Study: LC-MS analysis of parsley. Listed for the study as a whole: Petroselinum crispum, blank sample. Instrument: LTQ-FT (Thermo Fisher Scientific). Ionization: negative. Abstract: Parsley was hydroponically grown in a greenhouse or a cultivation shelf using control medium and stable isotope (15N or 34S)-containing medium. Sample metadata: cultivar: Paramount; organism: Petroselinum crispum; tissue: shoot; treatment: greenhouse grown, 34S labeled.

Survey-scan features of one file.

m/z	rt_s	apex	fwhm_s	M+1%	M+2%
813.1878	2722	5.3e4	14	40	-
781.3504	2722	4.2e4	12	29	-
653.1515	2722	4.2e4	18	34	-
547.2042	2722	3.5e4	13	28	-
697.1623	2722	2.9e4	18	38	-
567.1724	2723	5.8e4	14	23	-
763.2674	2723	5.0e4	16	35	-
611.1622	2723	3.5e4	14	30	-
1089.3314	2723	2.9e4	12	43	-
693.2776	2723	2.1e4	28	41	-
821.3454	2723	1.6e4	10	-	-
269.0460	2723	1.6e4	24	-	-
1195.3021	2725	1.8e4	10	52	-
851.3002	2725	1.6e4	14	39	-
827.3553	2727	7.8e4	12	33	-
515.1777	2727	6.7e4	14	24	-
425.1458	2727	4.8e4	12	20	-
549.2197	2727	4.7e4	14	28	-
767.2048	2727	4.3e4	41	-	-
839.2978	2727	2.8e4	14	48	-
997.3207	2727	2.8e4	12	49	-
693.1137	2727	2.0e4	12	-	-
919.3465	2727	1.7e4	36	54	-
933.3246	2730	9.5e4	10	45	24
761.2519	2730	8.4e4	14	32	-
567.3393	2730	8.1e4	11	23	-
761.3246	2730	5.6e4	12	35	-
1125.2948	2730	5.4e4	12	43	-
561.1833	2730	3.7e4	14	26	-
781.2188	2730	3.3e4	14	30	-
549.1835	2730	2.8e4	16	23	-
497.1672	2730	2.7e4	16	-	-
521.3338	2730	2.5e4	12	-	-
813.2012	2730	2.5e4	17	-	-
847.3253	2730	1.7e4	14	68	-
465.2713	2732	8.8e4	14	24	-
947.3407	2732	5.0e4	10	41	13
1247.3695	2732	4.6e4	10	61	24
897.4339	2732	4.0e4	10	46	-
953.4970	2732	3.6e4	10	47	-
